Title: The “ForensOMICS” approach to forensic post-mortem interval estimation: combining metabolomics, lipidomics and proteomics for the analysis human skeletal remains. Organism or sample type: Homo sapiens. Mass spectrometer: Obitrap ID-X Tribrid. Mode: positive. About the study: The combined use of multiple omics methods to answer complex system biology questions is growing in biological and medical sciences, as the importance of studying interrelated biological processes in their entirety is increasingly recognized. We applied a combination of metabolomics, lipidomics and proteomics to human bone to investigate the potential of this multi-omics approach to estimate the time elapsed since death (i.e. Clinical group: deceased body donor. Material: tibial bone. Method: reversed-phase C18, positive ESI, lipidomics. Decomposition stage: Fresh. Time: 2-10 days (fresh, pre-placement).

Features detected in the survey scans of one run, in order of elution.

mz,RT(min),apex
606.496,2.87,8.5e5
604.481,2.87,4.9e5
559.423,2.87,2.9e5
369.385,2.88,5.7e5
464.386,2.88,4.8e5
366.302,2.88,3.6e5
504.307,2.88,3.5e5
460.849,2.88,2.9e5
353.317,2.88,2.8e5
761.550,2.92,1.4e6
510.438,2.92,1.0e6
682.599,2.92,8.5e5
821.572,2.92,7.7e5
783.563,2.92,5.6e5
750.012,2.92,4.9e5
509.444,2.92,4.5e5
423.360,2.92,4.5e5
806.079,2.92,4.4e5
728.590,2.92,4.3e5
804.568,2.92,2.8e5
739.538,2.93,9.1e5
504.369,2.95,9.0e5
379.333,2.95,8.1e5
645.499,2.95,5.7e5
447.349,2.95,5.3e5
727.999,2.95,3.9e5
408.310,2.95,3.7e5
683.603,2.95,2.9e5
642.517,2.95,2.8e5
385.380,2.95,1.5e6
408.370,2.95,1.4e6
466.412,2.95,1.1e6
777.545,2.95,9.7e5
449.375,2.95,8.6e5
740.040,2.95,8.4e5
568.480,2.95,7.0e5
756.536,2.95,6.1e5
436.401,2.95,5.1e5
718.528,2.95,4.8e5
436.365,2.95,4.3e5
480.427,2.95,4.2e5
706.489,2.95,3.9e5
568.736,2.95,3.8e5
422.349,2.95,3.3e5
598.419,2.95,3.3e5
392.375,2.95,3.1e5
430.365,2.95,3.0e5
424.391,2.95,3.0e5
666.471,2.95,2.9e5
712.573,2.95,2.9e5
490.402,2.95,2.7e5
483.378,2.97,4.3e5
656.228,2.99,1.7e6
628.196,2.99,1.4e6
717.524,2.99,1.4e6
696.013,2.99,9.7e5
392.318,2.99,8.0e5
366.338,2.99,5.8e5
371.103,2.99,5.0e5
626.522,2.99,3.7e5
746.528,2.99,3.7e5
705.986,2.99,3.6e5
480.391,2.99,3.4e5
684.475,2.99,2.9e5
608.512,2.99,2.8e5
695.512,3.02,1.2e6
554.464,3.02,5.8e5
684.564,3.02,4.4e5
861.671,3.02,4.1e5
683.973,3.02,4.0e5
817.646,3.02,3.8e5
589.470,3.02,3.8e5
634.528,3.02,3.8e5
922.669,3.02,3.7e5
523.459,3.02,3.3e5
724.514,3.02,3.2e5
538.389,3.02,3.0e5
391.344,3.02,2.7e5
367.334,3.05,9.8e5
673.498,3.05,9.0e5
702.502,3.05,4.2e5
352.322,3.06,3.5e5
365.318,3.06,3.4e5
539.720,3.06,3.1e5
651.486,3.08,4.2e5
536.408,3.09,3.2e5
639.476,3.11,4.4e5
393.349,3.13,1.8e6
443.336,3.13,1.3e6
487.362,3.13,1.3e6
575.414,3.13,1.1e6
765.544,3.13,1.0e6
531.388,3.13,1.0e6
743.563,3.13,1.0e6
705.514,3.13,9.8e5
619.441,3.13,9.8e5
391.334,3.13,9.2e5
408.310,3.13,9.1e5
429.320,3.13,8.2e5
473.347,3.13,7.9e5
663.466,3.13,7.5e5
517.373,3.13,7.5e5
639.947,3.13,6.3e5
561.398,3.13,6.1e5
661.960,3.13,5.4e5
605.425,3.13,5.2e5
751.520,3.13,5.0e5
501.342,3.13,4.4e5
795.545,3.13,4.0e5
707.494,3.13,4.0e5
1096.794,3.13,3.8e5
866.099,3.13,3.8e5
1140.821,3.13,3.8e5
649.451,3.13,3.4e5
462.396,3.13,3.4e5
545.367,3.13,3.2e5
761.577,3.13,2.9e5
529.409,3.13,2.9e5
693.477,3.13,2.8e5
664.437,3.13,2.8e5
413.316,3.14,1.6e6
523.362,3.14,1.2e6
488.313,3.14,1.0e6
399.310,3.14,9.7e5
955.592,3.14,8.6e5
617.934,3.14,7.8e5
514.399,3.14,7.2e5
441.254,3.14,7.0e5
642.425,3.14,6.7e5
620.412,3.14,6.6e5
822.074,3.14,6.3e5
447.271,3.14,6.1e5
629.470,3.14,6.0e5
950.636,3.14,5.9e5
524.454,3.14,5.7e5
658.476,3.14,5.3e5
902.128,3.14,5.3e5
843.585,3.14,4.9e5
369.299,3.14,4.5e5
413.289,3.14,4.3e5
1184.846,3.14,4.3e5
355.283,3.14,4.1e5
582.495,3.14,4.1e5
429.347,3.14,4.1e5
459.346,3.14,4.0e5
651.987,3.14,3.9e5
402.300,3.14,3.8e5
457.315,3.14,3.7e5
380.318,3.14,3.5e5
407.365,3.14,3.4e5
457.352,3.14,3.4e5
864.626,3.14,3.3e5
888.113,3.14,3.3e5
492.418,3.14,3.1e5
505.352,3.14,3.1e5
558.391,3.14,2.9e5
521.383,3.16,3.0e5
544.422,3.18,5.4e5
1173.808,3.20,1.6e6
452.521,3.20,6.3e5
661.488,3.20,6.0e5
747.569,3.20,5.6e5
1189.783,3.20,4.7e5
595.921,3.20,3.6e5
887.611,3.20,3.4e5
444.338,3.20,3.1e5
679.442,3.20,2.8e5
707.494,3.21,5.1e5
1145.758,3.21,5.1e5
553.726,3.23,3.8e5
1085.755,3.25,1.0e6
509.323,3.25,5.3e5
549.378,3.26,1.8e6
612.506,3.26,1.2e6
482.423,3.26,8.0e5
456.407,3.26,6.6e5
385.294,3.26,4.3e5
739.539,3.26,3.4e5
664.438,3.26,3.1e5
620.412,3.26,3.0e5
573.908,3.27,5.1e5
576.386,3.28,6.6e5
1086.758,3.28,5.9e5
394.218,3.28,4.6e5
554.373,3.28,4.2e5
551.895,3.28,4.0e5
585.443,3.28,4.0e5
449.154,3.28,3.7e5
546.354,3.28,3.5e5
576.461,3.28,3.2e5
707.509,3.28,3.0e5
631.455,3.28,3.0e5
391.344,3.28,3.0e5
501.357,3.29,9.8e5
589.445,3.29,7.7e5
598.399,3.29,5.1e5
436.401,3.29,3.5e5
563.432,3.29,3.3e5
483.426,3.29,3.1e5
441.335,3.29,3.1e5
686.451,3.29,2.9e5
665.498,3.32,1.6e6
1041.728,3.32,1.3e6
600.401,3.32,9.0e5
879.613,3.32,7.8e5
552.402,3.32,7.0e5
814.578,3.32,7.0e5
715.439,3.32,6.8e5
441.299,3.32,6.4e5
507.367,3.32,5.7e5
417.347,3.32,5.2e5
463.380,3.32,5.0e5
713.498,3.32,4.8e5
550.922,3.32,4.5e5
665.464,3.32,4.4e5
1083.809,3.32,4.3e5
671.487,3.32,4.2e5
519.346,3.32,4.0e5
538.469,3.32,3.9e5
525.354,3.32,3.9e5
750.013,3.32,3.7e5
720.475,3.32,3.6e5
706.489,3.32,3.4e5
865.598,3.32,3.4e5
465.346,3.32,3.3e5
1097.798,3.32,3.2e5
642.425,3.32,3.2e5
666.467,3.32,3.1e5
683.974,3.32,3.1e5
640.538,3.32,3.1e5
1057.705,3.32,3.0e5
945.654,3.32,3.0e5
822.575,3.32,2.9e5
759.501,3.32,2.8e5
590.449,3.32,2.8e5
910.126,3.32,2.8e5
686.558,3.33,5.8e5
688.498,3.33,4.9e5
578.417,3.33,3.4e5
517.141,3.33,2.8e5
571.359,3.34,1.4e6
368.318,3.34,1.2e6
568.479,3.34,1.2e6
379.320,3.34,8.9e5
719.472,3.34,6.4e5
383.315,3.34,6.0e5
528.909,3.34,4.8e5
570.422,3.34,4.6e5
390.300,3.34,3.8e5
528.407,3.37,1.5e6
491.376,3.38,4.0e5
997.702,3.40,1.5e6
834.616,3.40,1.1e6
756.536,3.40,6.8e5
1034.694,3.40,6.2e5
878.642,3.40,6.2e5
1008.741,3.40,5.6e5
1013.678,3.40,5.5e5
920.689,3.40,5.5e5
1006.663,3.40,5.1e5
596.511,3.40,4.9e5
496.878,3.40,4.9e5
964.716,3.40,4.7e5
683.000,3.40,4.3e5
530.443,3.40,4.3e5
858.603,3.40,4.3e5
946.156,3.40,4.2e5
707.491,3.40,4.1e5
568.402,3.40,4.0e5
924.642,3.40,3.3e5
1020.777,3.40,3.1e5
1141.824,3.40,2.9e5
1011.618,3.40,2.8e5
649.451,3.40,2.8e5
548.729,3.41,3.9e5
714.589,3.42,1.5e6
524.453,3.42,9.5e5
953.675,3.42,6.0e5
474.865,3.42,3.6e5
612.521,3.42,3.4e5
902.630,3.42,3.1e5
533.383,3.47,5.1e5
534.387,3.48,2.9e5
556.461,3.49,4.6e5
364.343,3.49,4.0e5
702.215,3.50,1.4e6
1168.852,3.50,6.1e5
513.388,3.50,5.9e5
592.421,3.50,5.3e5
409.380,3.50,5.1e5
535.903,3.50,4.5e5
638.537,3.50,4.2e5
791.595,3.50,4.2e5
909.650,3.50,4.0e5
716.553,3.50,3.9e5
636.447,3.50,3.8e5
464.375,3.50,3.2e5
761.548,3.50,2.8e5
524.710,3.50,2.8e5
461.365,3.51,8.4e5
730.246,3.53,9.7e5
480.427,3.53,5.0e5
563.070,3.53,4.7e5
533.719,3.53,4.2e5
445.122,3.53,3.0e5
378.359,3.59,6.9e5
593.089,3.59,3.6e5
636.782,3.59,3.4e5
436.365,3.59,3.2e5
466.412,3.62,8.6e5
510.438,3.62,7.3e5
365.304,3.62,5.6e5
436.401,3.62,5.1e5
700.536,3.62,4.9e5
1168.852,3.62,4.7e5
563.404,3.62,4.2e5
554.464,3.62,4.0e5
880.616,3.62,3.0e5
480.391,3.62,2.9e5
689.588,3.62,2.8e5
583.077,3.62,2.8e5
712.664,3.62,2.8e5
668.547,3.65,4.4e5
821.603,3.65,3.8e5
464.432,3.65,3.5e5
726.554,3.65,3.3e5
818.648,3.68,6.7e5
771.053,3.68,2.9e5
395.364,3.69,3.0e5
592.755,3.70,4.5e5
577.745,3.70,3.8e5
607.096,3.70,3.7e5
391.286,3.71,1.1e6
375.349,3.71,9.6e5
420.406,3.71,7.7e5
494.443,3.71,3.4e5
392.375,3.71,3.2e5
774.622,3.74,4.2e5
564.440,3.74,3.7e5
694.563,3.74,2.9e5
487.362,3.77,1.6e6
939.597,3.77,1.6e6
399.310,3.77,1.6e6
671.487,3.77,1.5e6
531.388,3.77,1.3e6
429.320,3.77,1.2e6
575.414,3.77,1.0e6
473.346,3.77,9.5e5
686.451,3.77,9.1e5
386.343,3.77,9.0e5
777.573,3.77,8.5e5
619.441,3.77,8.4e5
730.478,3.77,7.7e5
457.315,3.77,7.5e5
586.421,3.77,7.0e5
517.372,3.77,6.9e5
664.438,3.77,6.8e5
397.330,3.77,6.5e5
420.280,3.77,6.4e5
708.464,3.77,6.3e5
413.268,3.77,5.9e5
663.465,3.77,5.8e5
865.596,3.77,5.7e5
650.422,3.77,5.2e5
443.269,3.77,5.1e5
793.066,3.77,5.1e5
664.589,3.77,4.8e5
501.341,3.77,4.6e5
666.532,3.77,4.6e5
561.399,3.77,4.6e5
427.274,3.77,4.5e5
738.472,3.77,4.5e5
818.530,3.77,4.3e5
664.467,3.77,4.3e5
457.352,3.77,4.3e5
487.326,3.77,4.2e5
804.512,3.77,4.2e5
783.000,3.77,4.1e5
605.425,3.77,4.0e5
443.300,3.77,3.7e5
589.393,3.77,3.6e5
381.299,3.77,3.6e5
795.547,3.77,3.6e5
399.273,3.77,3.5e5
707.493,3.77,3.5e5
545.367,3.77,3.5e5
841.044,3.77,3.4e5
716.961,3.77,3.4e5
760.986,3.77,3.4e5
560.406,3.77,3.3e5
955.573,3.77,3.3e5
703.477,3.77,3.3e5
449.288,3.77,3.2e5
413.325,3.77,3.2e5
649.451,3.77,3.2e5
751.519,3.77,3.2e5
552.485,3.77,3.0e5
691.512,3.77,2.9e5
1085.755,3.77,2.9e5
1140.821,3.77,2.8e5
